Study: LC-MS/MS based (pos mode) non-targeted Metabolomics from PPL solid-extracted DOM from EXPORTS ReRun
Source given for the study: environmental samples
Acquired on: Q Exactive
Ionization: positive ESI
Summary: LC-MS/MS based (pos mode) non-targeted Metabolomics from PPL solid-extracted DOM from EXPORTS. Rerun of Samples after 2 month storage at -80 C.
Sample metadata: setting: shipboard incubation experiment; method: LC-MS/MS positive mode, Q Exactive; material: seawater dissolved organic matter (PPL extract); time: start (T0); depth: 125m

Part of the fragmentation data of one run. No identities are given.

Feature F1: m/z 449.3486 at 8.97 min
57.0706:11  74.0970:100  302.1875:9  376.2592:89

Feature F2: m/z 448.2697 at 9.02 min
57.0704:10  74.0970:100

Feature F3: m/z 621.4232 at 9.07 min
74.0970:100  147.1856:8  183.1623:49  185.1591:11  223.9443:6

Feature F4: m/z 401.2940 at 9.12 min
74.0970:100  119.0855:4  121.1020:5  183.1621:12

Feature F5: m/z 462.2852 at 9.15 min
57.0706:12  74.0970:100  220.0255:15  303.3409:5

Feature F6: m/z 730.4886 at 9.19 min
74.0971:100  147.1854:12  183.1625:73  185.1588:11  219.1892:14

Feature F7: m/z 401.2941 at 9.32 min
57.0708:6  74.0970:100  183.1619:10

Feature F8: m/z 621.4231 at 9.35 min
74.0971:100  147.1855:7  183.1623:41  185.1592:12  219.9011:12

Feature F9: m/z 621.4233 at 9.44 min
74.0971:100  75.1004:4  147.1858:8  183.1624:42  185.1593:9  217.2541:24

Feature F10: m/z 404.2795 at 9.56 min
57.0706:12  74.0971:100  75.1003:5  140.0376:38  220.2413:7  220.2662:6  376.1709:8

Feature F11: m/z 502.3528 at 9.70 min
57.0705:14  74.0971:100  184.1992:4  219.1247:15  219.1504:11

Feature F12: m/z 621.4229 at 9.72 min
74.0970:100  147.1851:7  183.1623:41  185.1594:5

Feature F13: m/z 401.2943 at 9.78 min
74.0971:100  183.1623:16  343.1322:10

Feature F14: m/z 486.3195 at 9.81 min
57.0706:10  74.0970:89  115.0756:100

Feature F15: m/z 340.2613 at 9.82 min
57.0707:11  74.0971:100  98.9846:36

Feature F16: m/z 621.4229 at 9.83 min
74.0971:100  147.1856:8  183.1626:40  185.1593:8  621.4185:55

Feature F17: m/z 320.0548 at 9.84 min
122.9459:5  206.1031:6  221.8750:5  309.2231:6  315.2013:14  320.0550:100

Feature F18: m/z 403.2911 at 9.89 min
74.0971:100  183.1615:9  218.0462:12  218.0719:6  343.1298:6  375.1687:28  398.1815:8  403.2934:20

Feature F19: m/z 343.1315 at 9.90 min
57.0705:5  74.0970:7  80.9968:3  81.0704:4  93.0703:4  107.0858:5  131.0873:4  159.1158:4  195.0804:5  213.1267:4  255.9516:3  265.1608:3  343.1314:100

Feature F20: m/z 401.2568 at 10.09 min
57.0706:14  74.0970:100  80.9482:9  183.1617:12  219.9446:12  343.1320:27

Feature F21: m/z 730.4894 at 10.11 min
74.0971:100  147.1861:10  183.1623:74  185.1594:13  218.1836:6  218.2110:7  292.2280:5

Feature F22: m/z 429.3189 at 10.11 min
57.0705:2  74.0971:7  75.8951:2  201.9323:2  217.1044:26  303.3291:4  352.9426:2  358.2615:2  371.1665:2  390.4316:2  424.7229:2  429.3191:100

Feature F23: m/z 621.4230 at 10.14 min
74.0971:100  147.1856:8  183.1623:55  185.1589:12

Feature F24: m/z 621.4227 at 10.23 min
57.0706:4  74.0971:100  147.1855:9  183.1625:43  185.1592:11  621.4170:4

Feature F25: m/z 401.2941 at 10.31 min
74.0971:100  147.1859:6  183.1619:13  343.1308:10

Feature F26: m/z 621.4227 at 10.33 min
74.0970:100  147.1860:7  183.1623:43  185.1597:11  621.4154:5

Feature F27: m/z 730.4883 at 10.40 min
74.0971:100  147.1855:13  183.1622:86  185.1591:15  218.1947:6

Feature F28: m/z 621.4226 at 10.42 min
74.0970:100  147.1858:7  183.1626:44  185.1596:13  220.8090:5

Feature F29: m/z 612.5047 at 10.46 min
57.0706:11  74.0970:100  217.7523:11

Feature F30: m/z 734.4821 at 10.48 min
74.0970:100  80.9482:5  86.0971:4  147.1854:10  183.1627:42  184.0735:28  185.0764:4  185.1592:44  217.2742:26  303.3258:5

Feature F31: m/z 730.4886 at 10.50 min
74.0971:100  147.1856:11  183.1623:83  185.1592:18  219.8738:6

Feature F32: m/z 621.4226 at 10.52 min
74.0970:100  147.1858:10  183.1623:55  185.1594:15  218.1571:7

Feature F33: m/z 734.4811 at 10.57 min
74.0971:100  147.1855:13  183.1623:50  184.0732:13  185.1593:48  294.2231:4

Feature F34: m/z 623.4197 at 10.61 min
74.0970:100  147.1854:8  183.1623:29  185.1592:19  218.0825:7

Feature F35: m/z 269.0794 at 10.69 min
80.9483:11  82.9453:6  142.9387:100  269.0789:47

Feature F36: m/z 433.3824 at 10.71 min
57.0706:12  74.0971:100  80.9483:6  154.1225:16  303.3177:9  303.3495:6  360.3464:5

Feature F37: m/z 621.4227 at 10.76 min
74.0970:100  147.1855:10  183.1623:50  185.1591:12

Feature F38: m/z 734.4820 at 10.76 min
74.0971:100  147.1855:11  183.1623:53  184.0731:10  184.1646:4  185.1595:45

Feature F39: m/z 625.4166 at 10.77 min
74.0970:100  147.1860:9  183.1622:21  185.1596:27  303.3326:8

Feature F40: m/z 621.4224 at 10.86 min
74.0971:100  147.1857:10  183.1624:55  185.1594:13  322.2593:8  340.2248:6  340.2694:15  358.2359:26
